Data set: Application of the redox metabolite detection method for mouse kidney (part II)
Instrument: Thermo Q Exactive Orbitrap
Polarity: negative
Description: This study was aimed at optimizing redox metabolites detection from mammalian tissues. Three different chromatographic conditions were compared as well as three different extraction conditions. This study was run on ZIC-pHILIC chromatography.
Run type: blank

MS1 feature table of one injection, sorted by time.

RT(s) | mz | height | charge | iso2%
26 | 259.932 | 2.7e4 | - | -
27 | 152.035 | 3.4e4 | - | -
27 | 130.993 | 3.4e4 | - | -
27 | 118.918 | 3.4e4 | - | -
27 | 460.847 | 3.0e4 | - | -
27 | 170.997 | 2.9e4 | - | -
28 | 309.280 | 3.0e4 | - | -
29 | 466.989 | 3.0e4 | - | -
29 | 159.103 | 2.7e4 | - | -
30 | 140.035 | 3.1e4 | - | -
30 | 236.125 | 2.6e4 | - | -
32 | 131.071 | 4.4e4 | - | -
32 | 116.080 | 3.8e4 | - | -
32 | 194.940 | 3.7e4 | - | -
32 | 125.024 | 3.3e4 | - | -
33 | 194.082 | 4.4e4 | - | -
33 | 180.034 | 3.6e4 | - | -
33 | 194.989 | 2.9e4 | - | -
33 | 267.160 | 2.9e4 | - | -
33 | 166.015 | 2.9e4 | - | -
33 | 235.134 | 2.5e4 | - | -
33 | 271.228 | 2.5e4 | - | -
33 | 200.998 | 2.4e4 | - | -
33 | 169.135 | 2.4e4 | - | -
35 | 150.002 | 4.5e4 | - | -
35 | 139.938 | 4.0e4 | - | -
35 | 180.989 | 3.1e4 | - | -
35 | 139.040 | 2.8e4 | - | -
35 | 318.848 | 2.5e4 | - | -
36 | 151.076 | 3.2e4 | - | -
38 | 235.954 | 3.7e4 | - | -
38 | 327.180 | 3.1e4 | - | -
39 | 125.900 | 5.1e4 | - | -
39 | 376.862 | 4.4e4 | - | -
39 | 253.145 | 3.7e4 | - | -
39 | 180.034 | 3.4e4 | - | -
39 | 116.035 | 3.3e4 | - | -
39 | 100.040 | 3.2e4 | - | -
39 | 138.988 | 2.8e4 | - | -
39 | 192.103 | 2.8e4 | - | -
39 | 162.982 | 2.8e4 | - | -
41 | 196.011 | 3.6e4 | - | -
41 | 156.921 | 2.7e4 | - | -
42 | 201.113 | 3.4e4 | - | -
42 | 173.082 | 3.4e4 | - | -
42 | 448.842 | 2.8e4 | - | -
42 | 126.020 | 2.8e4 | - | -
42 | 274.880 | 2.5e4 | - | -
42 | 262.153 | 2.4e4 | - | -
44 | 139.015 | 3.0e4 | - | -
44 | 152.035 | 3.0e4 | - | -
44 | 224.166 | 2.5e4 | - | -
45 | 131.071 | 3.4e4 | - | -
45 | 139.040 | 2.8e4 | - | -
47 | 221.182 | 3.9e4 | - | -
47 | 125.900 | 3.3e4 | - | -
47 | 123.056 | 3.0e4 | - | -
47 | 219.940 | 2.7e4 | - | -
47 | 491.993 | 2.4e4 | - | -
48 | 166.015 | 4.5e4 | - | -
48 | 87.020 | 2.9e4 | - | -
48 | 107.050 | 2.9e4 | - | -
48 | 269.140 | 2.9e4 | - | -
48 | 251.096 | 2.5e4 | - | -
48 | 381.374 | 2.4e4 | - | -
50 | 170.997 | 3.6e4 | - | -
50 | 265.164 | 3.5e4 | - | -
50 | 109.041 | 3.5e4 | - | -
50 | 213.143 | 3.4e4 | - | -
50 | 267.143 | 3.0e4 | - | -
50 | 152.043 | 2.8e4 | - | -
50 | 321.174 | 2.7e4 | - | -
50 | 92.025 | 2.7e4 | - | -
51 | 153.056 | 2.8e4 | - | -
51 | 227.129 | 2.5e4 | - | -
53 | 420.855 | 4.1e4 | - | -
53 | 180.989 | 2.8e4 | - | -
53 | 235.134 | 2.8e4 | - | -
53 | 328.879 | 2.4e4 | - | -
53 | 416.842 | 2.4e4 | - | -
53 | 401.891 | 2.4e4 | - | -
54 | 131.071 | 4.2e4 | - | -
54 | 179.056 | 4.1e4 | - | -
54 | 126.092 | 3.5e4 | - | -
54 | 226.181 | 3.4e4 | - | -
54 | 337.205 | 3.3e4 | - | -
54 | 179.071 | 3.0e4 | - | -
54 | 260.918 | 2.9e4 | - | -
54 | 302.928 | 2.8e4 | - | -
54 | 145.087 | 2.8e4 | - | -
56 | 174.955 | 3.3e4 | - | -
56 | 141.019 | 3.1e4 | - | -
56 | 221.082 | 3.0e4 | - | -
56 | 460.331 | 3.0e4 | - | -
56 | 139.004 | 2.5e4 | - | -
57 | 194.989 | 3.7e4 | - | -
57 | 143.916 | 3.4e4 | - | -
57 | 126.020 | 2.8e4 | - | -
57 | 184.961 | 2.4e4 | - | -
57 | 191.129 | 2.4e4 | - | -
